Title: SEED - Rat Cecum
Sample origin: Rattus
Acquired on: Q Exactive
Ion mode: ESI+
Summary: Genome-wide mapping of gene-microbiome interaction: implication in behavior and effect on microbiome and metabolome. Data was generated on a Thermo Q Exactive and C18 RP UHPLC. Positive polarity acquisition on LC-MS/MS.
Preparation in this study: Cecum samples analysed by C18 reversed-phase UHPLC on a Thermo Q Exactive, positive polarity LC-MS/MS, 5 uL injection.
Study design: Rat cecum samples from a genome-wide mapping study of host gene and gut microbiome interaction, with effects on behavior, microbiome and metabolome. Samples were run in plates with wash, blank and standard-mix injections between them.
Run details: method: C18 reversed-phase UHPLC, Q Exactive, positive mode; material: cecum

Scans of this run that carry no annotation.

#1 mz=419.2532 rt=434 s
M/Z,INTENSITY
210.875,8
396.022,7
419.253,100

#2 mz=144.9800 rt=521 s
M/Z,INTENSITY
62.929,20
103.955,12
121.966,100
144.982,3

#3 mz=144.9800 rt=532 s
M/Z,INTENSITY
62.929,20
103.955,13
121.966,100
144.982,3

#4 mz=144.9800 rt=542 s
M/Z,INTENSITY
62.929,18
103.955,13
121.966,100
144.982,3

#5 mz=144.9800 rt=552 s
M/Z,INTENSITY
62.929,19
103.955,12
121.966,100
144.982,4

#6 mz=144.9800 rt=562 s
M/Z,INTENSITY
62.929,19
103.955,13
121.966,100
144.982,3

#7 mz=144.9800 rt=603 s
M/Z,INTENSITY
62.929,18
103.955,13
120.964,2
121.966,100
144.982,3

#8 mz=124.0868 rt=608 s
M/Z,INTENSITY
116.972,15
124.087,100

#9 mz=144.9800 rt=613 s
M/Z,INTENSITY
62.929,19
103.955,12
121.966,100
144.982,3

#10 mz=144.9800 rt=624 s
M/Z,INTENSITY
62.929,21
103.955,13
121.966,100
144.982,3

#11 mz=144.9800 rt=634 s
M/Z,INTENSITY
62.929,20
103.955,12
121.966,100
144.982,3

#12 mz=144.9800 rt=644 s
M/Z,INTENSITY
62.929,18
103.955,13
121.966,100
144.982,3

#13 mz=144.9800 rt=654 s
M/Z,INTENSITY
62.929,20
103.955,13
121.966,100
144.982,3

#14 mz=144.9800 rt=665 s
M/Z,INTENSITY
62.929,20
103.955,13
121.966,100
144.982,4

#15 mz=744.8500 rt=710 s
M/Z,INTENSITY
59.061,4
64.978,43
117.967,5
158.963,6
170.167,5
200.952,100
266.856,5
318.936,6
336.926,26
338.159,7
428.741,6
